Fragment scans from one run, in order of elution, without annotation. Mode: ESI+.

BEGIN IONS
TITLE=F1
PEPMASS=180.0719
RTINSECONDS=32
92.0038 12
94.0191 11
95.9995 9
106.0227 11
107.0302 84
108.0024 24
108.0379 31
109.0094 15
110.0173 7
111.9970 7
117.0164 11
120.0408 84
121.0474 22
122.0202 29
123.0282 32
125.0091 9
132.0428 69
133.0151 26
133.0492 18
134.0218 23
134.0577 18
135.0544 7
136.0385 72
137.0452 15
139.0252 12
146.0261 11
147.0339 8
148.0412 7
151.0291 10
160.0427 10
162.0594 7
164.0374 15
165.0451 9
178.0563 28
178.0929 100
180.0720 59
END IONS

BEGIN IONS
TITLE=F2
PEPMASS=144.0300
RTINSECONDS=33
79.0034 4
80.0015 9
83.9963 100
85.0014 6
96.0357 15
98.0154 6
98.0521 7
99.0275 5
100.0295 4
100.9636 6
104.0042 5
124.0360 16
142.0311 8
142.0504 14
END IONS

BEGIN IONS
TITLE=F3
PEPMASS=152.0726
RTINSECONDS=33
80.0005 11
80.9847 63
81.0087 4
81.9886 4
92.0029 7
93.0118 18
94.0176 6
95.9998 9
106.0228 9
107.0308 5
108.0020 26
108.0356 4
109.0093 57
110.0160 14
117.0159 5
120.0038 21
122.0198 27
123.0274 5
124.0002 4
125.0079 6
126.0158 20
134.0230 20
134.0603 5
135.0287 7
136.0373 4
137.0097 16
137.0475 6
150.0206 5
150.0565 100
152.0712 10
END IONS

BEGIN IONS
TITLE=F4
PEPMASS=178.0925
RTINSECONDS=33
92.0033 7
93.0115 5
94.0197 3
106.0225 8
107.0301 64
108.0024 3
108.0379 26
117.0163 5
118.0240 4
120.0407 60
121.0473 15
122.0195 7
123.0279 8
125.0077 5
130.0271 4
131.0231 5
132.0429 65
133.0146 23
133.0495 12
134.0226 13
134.0586 11
135.0640 4
136.0372 8
137.0461 5
146.0249 7
146.0601 6
147.0322 5
148.0410 6
150.0204 4
151.0282 6
159.0583 4
160.0431 5
165.0472 4
176.0401 4
176.0766 5
178.0926 100
END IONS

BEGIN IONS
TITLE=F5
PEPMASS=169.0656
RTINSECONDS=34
70.0131 13
79.9999 10
80.9950 7
92.9990 8
94.0067 9
95.0154 33
96.0340 9
106.0210 8
107.0179 100
108.0252 38
109.0081 10
109.0314 11
110.0159 10
111.0130 11
118.0118 40
119.0197 90
121.0360 30
122.0215 17
122.0422 7
123.0261 10
123.0536 10
124.0345 21
125.0248 8
126.0169 10
131.0228 29
132.0290 8
133.0387 22
134.0219 22
134.0429 7
135.0204 9
136.0273 7
137.0448 8
149.0349 10
151.0521 11
167.0555 8
169.0655 9
END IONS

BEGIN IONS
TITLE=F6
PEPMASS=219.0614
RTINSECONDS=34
80.9850 31
98.9309 33
107.0292 50
108.0020 33
120.0406 33
131.0335 32
132.0431 99
133.0146 26
133.0466 24
134.0226 37
134.0581 31
136.0254 50
138.0176 21
144.0451 77
146.0251 39
146.0606 65
148.0278 100
148.0761 30
151.0283 53
158.0631 35
159.0339 21
160.0287 99
161.0361 22
172.0453 44
174.0608 84
175.0657 24
176.0404 56
176.0736 22
188.0414 82
189.0468 23
190.0570 39
202.0594 25
202.0808 35
203.0682 38
217.0774 47
219.0594 84
END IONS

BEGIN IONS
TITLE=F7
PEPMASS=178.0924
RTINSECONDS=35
92.0034 6
95.9993 3
106.0210 6
107.0302 73
108.0021 5
108.0383 29
117.0170 4
118.0243 4
120.0408 53
121.0476 14
122.0210 7
123.0279 5
125.0089 4
131.0240 4
132.0429 52
133.0145 9
133.0492 15
134.0226 8
134.0583 7
136.0391 9
146.0243 3
146.0611 6
148.0401 6
150.0204 6
151.0266 3
160.0421 5
162.0586 3
165.0455 6
176.0405 3
178.0929 100
END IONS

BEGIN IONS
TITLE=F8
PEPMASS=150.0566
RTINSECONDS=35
80.0005 9
80.9848 11
92.0037 11
93.0116 75
94.0169 7
96.0004 5
104.0065 4
106.0215 17
107.0297 7
108.0025 16
109.0097 21
110.0172 4
117.0155 6
119.0211 5
120.0051 8
122.0208 20
126.0157 6
132.0437 13
133.0146 4
133.0509 6
134.0222 10
135.0280 4
148.0776 11
150.0570 100
END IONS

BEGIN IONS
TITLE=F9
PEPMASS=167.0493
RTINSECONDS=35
80.0006 10
92.9992 9
94.0193 19
95.0144 10
95.9988 7
104.0080 7
106.0208 12
107.0177 100
108.0024 13
108.0253 44
109.0099 46
109.0347 17
110.0158 8
111.0140 7
118.0115 7
119.0202 94
120.0393 7
121.0364 39
122.0199 27
123.0286 31
123.0496 6
124.0360 16
125.0326 6
131.0220 13
133.0140 15
133.0396 6
134.0205 11
137.0431 6
138.0177 16
148.0408 14
149.0382 11
150.0197 6
150.0562 7
151.0261 6
151.0518 5
165.0717 11
END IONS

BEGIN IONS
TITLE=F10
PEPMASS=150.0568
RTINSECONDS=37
79.0064 3
79.9994 6
80.9842 11
81.0074 3
92.0045 9
93.0115 36
94.0178 5
95.9993 5
104.0051 3
106.0219 31
107.0292 15
108.0017 13
108.0374 4
109.0102 12
110.0170 8
110.9895 6
117.0164 5
118.0227 5
119.0187 2
120.0038 7
120.0388 5
121.0369 3
122.0200 32
122.0563 3
123.0251 4
126.0169 5
132.0434 15
133.0129 3
133.0498 7
134.0230 8
134.0606 4
135.0294 5
137.0472 4
148.0427 2
148.0774 13
150.0568 100
END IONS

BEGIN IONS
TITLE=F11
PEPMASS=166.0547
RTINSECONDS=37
80.0005 9
94.0194 4
107.0195 6
108.0020 8
108.0254 4
109.0099 100
110.0160 7
119.0197 6
120.0400 7
122.0201 21
123.0279 14
133.0143 5
134.0233 5
136.0394 6
138.0181 4
148.0405 5
164.0751 16
166.0543 28
END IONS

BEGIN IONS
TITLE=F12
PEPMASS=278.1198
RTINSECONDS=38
80.9848 8
94.0195 9
96.0356 9
98.9305 8
119.0080 10
120.0426 7
122.0194 6
123.0045 19
131.0116 8
134.0219 7
136.0381 6
137.0225 38
145.0373 6
148.0401 5
149.0263 10
160.0390 6
161.0280 9
165.0224 15
170.0288 11
174.0605 6
183.0508 9
189.0622 10
190.0578 8
201.0638 37
202.0622 8
216.0400 21
216.0728 6
217.0759 5
232.1105 18
260.0674 6
260.1080 41
261.0687 5
261.1103 8
276.1031 31
276.1417 12
278.1207 100
END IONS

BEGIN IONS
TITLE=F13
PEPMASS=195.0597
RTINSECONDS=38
83.0121 5
110.0287 22
123.0032 14
136.0382 6
138.0296 100
139.0319 5
150.0563 5
195.0598 30
END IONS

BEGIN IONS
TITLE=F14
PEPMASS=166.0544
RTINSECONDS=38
80.0001 9
94.0196 5
107.0185 6
108.0015 6
109.0098 100
110.0154 8
119.0203 4
120.0401 5
122.0201 15
123.0280 12
133.0146 4
136.0389 7
138.0178 5
164.0744 21
166.0543 29
END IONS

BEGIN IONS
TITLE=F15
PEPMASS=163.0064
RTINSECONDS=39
79.0058 5
80.0001 14
88.9918 61
89.9958 6
91.0077 5
94.0190 6
106.0218 11
107.0297 9
108.0032 6
108.0379 6
109.0102 100
116.9928 28
117.0167 6
118.0244 14
120.0402 18
121.0470 10
122.0203 24
123.0288 20
125.0077 6
130.0280 6
131.0331 7
133.0127 9
133.0391 5
134.0226 16
135.0076 25
136.0384 32
138.0181 6
144.0446 5
145.0388 13
146.0248 14
147.0324 23
147.9877 9
148.0417 19
148.9926 7
149.0491 11
161.0383 15
END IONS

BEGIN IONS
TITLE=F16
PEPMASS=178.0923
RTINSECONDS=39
80.9847 69
81.9901 4
92.0034 5
95.9989 4
104.0057 5
106.0223 10
107.0302 59
108.0018 5
108.0374 30
109.0099 5
117.0168 6
118.0247 5
120.0405 39
121.0476 13
122.0206 11
123.0283 12
125.0068 5
130.0270 5
131.0272 4
132.0431 39
133.0151 7
133.0494 10
134.0220 11
134.0582 6
136.0384 15
146.0247 5
147.0308 4
148.0423 5
150.0203 7
159.0589 5
160.0431 7
162.0597 4
165.0468 7
176.0410 7
176.0747 4
178.0924 100
END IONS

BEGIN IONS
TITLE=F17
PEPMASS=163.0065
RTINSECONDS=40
62.9687 7
79.9999 7
80.9832 5
88.9918 100
91.0072 7
92.0046 8
93.0121 10
94.0190 12
106.0218 21
107.0302 17
108.0000 6
108.0380 10
109.0096 54
116.9924 29
117.0188 6
118.0229 20
120.0039 7
120.0402 21
122.0207 21
123.0279 19
130.0272 7
131.0361 8
133.0141 22
134.0214 21
135.0070 35
136.0389 45
145.0398 6
146.0267 11
146.0449 6
147.0336 16
147.9869 11
148.0397 24
148.9945 15
149.0479 11
161.0413 17
163.0089 7
END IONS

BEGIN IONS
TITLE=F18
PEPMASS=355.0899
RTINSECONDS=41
116.9928 4
135.0071 14
144.9932 12
163.0066 100
164.0103 9
END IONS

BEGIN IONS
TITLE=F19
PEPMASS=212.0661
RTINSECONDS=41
86.9956 8
96.0355 12
98.0525 9
108.0026 12
109.0093 14
110.0181 10
120.0407 8
121.0370 8
122.0205 14
123.0312 10
123.0548 8
124.0360 9
124.9838 9
126.0160 100
133.0383 15
134.0223 20
135.0308 8
136.0386 19
136.0742 8
138.0541 9
144.0652 13
146.0251 11
148.0404 10
150.0570 12
151.0527 9
152.0361 21
154.0890 10
164.0387 8
164.0740 9
166.0539 19
170.0490 20
192.0734 8
194.0544 8
210.0874 30
210.1240 16
212.0658 18
END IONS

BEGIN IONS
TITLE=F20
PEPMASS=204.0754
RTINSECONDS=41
95.9996 9
107.0299 31
108.0017 11
120.0400 11
122.0212 7
130.0276 14
131.0108 7
131.0339 8
132.0428 25
133.0149 12
133.0508 8
134.0225 43
141.0544 9
144.0447 25
145.0434 6
146.0256 8
146.0598 15
147.0336 7
148.0408 24
149.0463 6
156.0471 6
158.0271 13
158.0632 20
159.0332 6
159.0669 6
160.0431 11
162.0225 11
162.0585 6
173.0540 7
174.0607 14
176.0766 20
186.0619 11
187.0705 6
202.0584 33
202.0957 8
204.0757 100
END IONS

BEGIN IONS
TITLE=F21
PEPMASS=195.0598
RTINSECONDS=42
83.0122 8
110.0293 21
123.0033 12
138.0296 100
139.0325 6
150.0565 4
195.0600 31
END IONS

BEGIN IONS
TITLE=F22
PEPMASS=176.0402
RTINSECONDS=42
80.9847 100
81.9883 5
94.0195 5
107.0301 24
108.0374 4
120.0405 6
125.0086 6
130.0269 8
131.0341 11
132.0420 12
144.0452 39
145.0492 5
146.0615 9
173.0522 8
174.0607 76
END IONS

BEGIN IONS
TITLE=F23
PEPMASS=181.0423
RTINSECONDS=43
80.9842 9
83.0119 10
93.0123 6
94.0196 18
95.9995 8
107.0294 12
108.0017 26
108.0357 7
109.0093 16
110.0286 38
112.9929 16
121.0399 10
122.0202 64
123.0035 16
123.0277 59
124.0002 8
124.0338 12
126.0149 6
133.0152 7
134.0233 13
134.0576 7
135.0294 11
135.0561 6
136.0384 29
137.0448 22
138.0300 100
147.0336 7
148.0397 8
150.0203 12
152.0366 13
162.0577 13
163.0287 13
164.0372 9
165.0458 10
179.0940 15
181.0420 38
END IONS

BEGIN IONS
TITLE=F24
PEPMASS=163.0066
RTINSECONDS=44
80.9852 10
88.9920 100
89.9948 5
91.0084 5
94.0194 10
105.0021 8
106.0224 8
107.0280 10
108.0374 5
109.0104 8
110.9889 6
116.9930 22
118.0232 7
119.0215 5
120.0060 7
120.0421 5
121.0375 5
122.0204 20
123.0284 22
131.0345 6
133.0141 13
133.0387 13
134.0223 18
135.0080 31
136.0383 30
144.9976 5
145.0406 14
146.0249 9
147.0340 12
147.9851 12
148.0405 33
148.9946 8
149.0480 21
161.0382 37
161.0770 6
163.0105 5
END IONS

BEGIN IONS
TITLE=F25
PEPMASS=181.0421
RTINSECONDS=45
80.9845 16
93.0124 19
94.0201 23
107.0289 29
108.0021 100
108.0367 24
109.0099 32
110.0284 27
118.0230 14
120.0419 13
121.0399 19
122.0199 87
123.0047 23
123.0286 98
124.0004 19
124.0342 27
126.0146 14
133.0163 20
134.0255 21
134.0598 13
136.0382 55
137.0444 38
138.0296 87
146.0262 18
147.0323 22
148.0375 15
150.0183 19
150.0579 14
152.0364 15
162.0604 26
163.0281 13
164.0382 21
165.0475 14
179.0601 16
179.0941 20
181.0420 47
END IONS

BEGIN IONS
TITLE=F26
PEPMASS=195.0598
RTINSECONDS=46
83.0122 5
110.0292 21
123.0035 10
138.0295 100
139.0318 5
195.0600 27
END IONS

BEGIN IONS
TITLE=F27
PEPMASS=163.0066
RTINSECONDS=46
79.0050 7
80.0001 7
88.9917 100
94.0196 11
106.0224 8
107.0171 6
107.0302 5
108.0024 5
108.0381 5
109.0114 6
110.9892 5
116.9934 23
117.0167 5
118.0226 6
120.0036 7
120.0401 10
121.0349 6
122.0197 18
123.0273 7
131.0362 6
132.0324 5
133.0150 14
133.0382 15
134.0220 20
135.0076 29
136.0386 18
145.0400 9
146.0263 9
146.0527 7
147.0327 12
147.9869 12
148.0405 19
148.9934 9
149.0481 14
160.0309 5
161.0388 58
END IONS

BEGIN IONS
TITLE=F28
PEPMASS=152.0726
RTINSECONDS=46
80.0004 8
80.9838 10
92.0039 8
93.0128 17
95.9992 100
97.0027 5
106.0240 10
107.0274 9
108.0019 14
108.0352 6
109.0096 22
110.0176 29
111.0228 5
117.0180 6
120.0404 5
122.0201 22
123.0268 7
124.0367 25
126.0180 4
134.0225 27
135.0301 11
137.0462 11
139.0267 14
141.0063 8
148.0391 5
150.0568 56
152.0733 23
END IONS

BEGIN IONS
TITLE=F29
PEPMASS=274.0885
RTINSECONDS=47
120.0403 4
127.0008 4
134.0584 3
138.0278 6
164.0396 3
170.0290 4
195.0596 12
214.0607 4
215.0696 5
216.0414 16
216.0727 3
217.0455 4
226.0257 3
230.0936 7
244.0391 17
258.0561 10
259.0637 81
260.0667 12
272.0725 4
272.1071 9
274.0890 100
END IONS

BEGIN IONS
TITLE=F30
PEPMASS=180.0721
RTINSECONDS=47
79.9994 11
80.9844 11
95.9998 14
106.0219 11
107.0306 54
108.0018 49
108.0381 19
109.0102 26
110.0276 14
118.0231 20
120.0404 36
121.0437 21
122.0206 61
123.0277 53
124.0342 12
126.0164 16
132.0420 46
133.0151 37
133.0475 13
134.0222 44
134.0579 17
135.0306 17
136.0384 40
137.0465 15
146.0247 19
147.0326 22
148.0420 18
150.0201 21
150.0558 13
152.0372 13
162.0583 24
163.0302 14
164.0389 13
178.0562 58
178.0914 58
180.0722 100
END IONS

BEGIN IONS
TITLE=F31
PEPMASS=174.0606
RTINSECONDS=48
80.9847 10
92.0031 4
93.0116 4
94.0191 5
107.0301 17
115.0132 2
117.0169 2
125.0078 10
130.0269 8
131.0349 12
132.0423 8
144.0452 46
145.0496 5
146.0613 8
174.0605 100
END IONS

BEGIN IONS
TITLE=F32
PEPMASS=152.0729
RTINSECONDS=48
79.9999 4
80.9846 13
93.0117 9
94.0193 5
95.9989 100
97.0026 7
106.0220 6
108.0027 4
109.0097 18
110.0173 15
111.0245 4
122.0199 11
123.0273 5
124.0353 13
126.0162 9
134.0233 14
135.0290 7
136.0030 5
139.0269 11
150.0564 29
152.0715 16
END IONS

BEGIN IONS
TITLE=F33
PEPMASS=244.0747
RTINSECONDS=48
80.0006 6
84.0320 4
108.0018 90
109.0072 9
113.0655 5
113.9967 6
122.0199 20
123.0047 100
124.0080 5
126.0160 9
134.0228 9
141.0653 9
141.9959 21
152.1087 4
225.1350 7
244.0750 87
END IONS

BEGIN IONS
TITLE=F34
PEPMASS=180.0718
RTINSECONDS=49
80.9852 17
94.0189 16
107.0297 64
108.0021 35
108.0370 31
109.0105 22
109.0371 15
110.0181 14
111.9978 15
117.0170 14
118.0253 14
120.0031 13
120.0397 29
122.0211 63
123.0276 57
132.0434 31
133.0147 51
133.0463 17
134.0217 49
134.0593 16
135.0304 18
136.0380 40
137.0453 16
146.0230 21
147.0327 43
148.0403 17
150.0218 18
150.0558 16
152.0354 18
160.0437 15
162.0577 24
163.0301 16
165.0457 13
178.0569 51
178.0925 73
180.0721 100
END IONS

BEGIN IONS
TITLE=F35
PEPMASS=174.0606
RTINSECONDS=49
80.9848 9
92.0031 3
93.0111 4
94.0195 4
107.0300 16
115.0130 3
125.0080 9
130.0270 9
131.0347 12
132.0426 8
144.0452 46
145.0497 6
146.0609 9
148.0413 2
174.0607 100
END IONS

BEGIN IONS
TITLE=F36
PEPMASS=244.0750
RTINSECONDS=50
108.0018 86
109.0073 8
122.0202 22
123.0045 100
124.0071 6
126.0159 6
134.0227 8
141.0665 6
141.9966 14
244.0746 94
END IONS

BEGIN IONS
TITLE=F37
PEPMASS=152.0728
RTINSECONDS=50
77.9853 4
79.0040 7
80.0008 10
80.9848 17
93.0119 10
93.9828 9
94.0193 9
95.9995 100
97.0035 5
106.0218 14
107.0258 5
108.0018 14
108.0250 4
109.0094 20
110.0173 41
111.0218 7
117.0169 6
120.0063 6
122.0201 22
123.0253 7
124.0366 26
126.0158 8
134.0233 18
134.0583 6
135.0277 7
136.0027 18
136.0382 7
137.0465 9
139.0258 16
150.0566 48
152.0720 23
END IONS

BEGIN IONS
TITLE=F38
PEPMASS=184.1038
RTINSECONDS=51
80.9847 100
84.0322 7
94.0185 5
95.0041 12
95.9992 7
98.9309 5
102.0486 7
104.0635 42
108.0040 5
109.0087 8
109.0326 6
111.0015 10
118.9773 14
121.0275 7
122.0200 24
123.0264 9
125.0095 8
127.0008 10
133.0391 6
135.0540 8
136.0366 13
136.9925 7
137.0283 5
138.0159 10
138.0547 12
139.0348 11
140.1078 15
142.0291 6
149.0159 7
154.0163 6
164.0379 9
164.9504 9
182.0510 21
182.0906 11
182.1248 13
184.1043 57
END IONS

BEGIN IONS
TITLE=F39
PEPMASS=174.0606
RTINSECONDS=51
80.9845 8
92.0034 4
93.0111 3
94.0194 5
107.0299 17
115.0131 3
117.0180 2
120.0402 3
125.0079 8
130.0270 10
131.0345 12
132.0420 8
133.0154 2
134.0232 2
144.0450 44
145.0499 5
146.0246 2
146.0613 9
148.0405 8
174.0606 100
END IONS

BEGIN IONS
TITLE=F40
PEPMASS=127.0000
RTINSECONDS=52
108.9850 22
127.0002 100
END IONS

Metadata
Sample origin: Pseudomonas fluorescens
Acquired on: impact HD
Preparation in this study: Extraction with 50% methanol-water; UPLC with Kinetex 1.7 um C18 column (50x2.1 mm); Bruker Maxis Impact Q-TOF, ESI positive mode, MS/MS.
Time: day 0
Extract: 50% methanol in water
Material: ground coffee culture extract
Dataset: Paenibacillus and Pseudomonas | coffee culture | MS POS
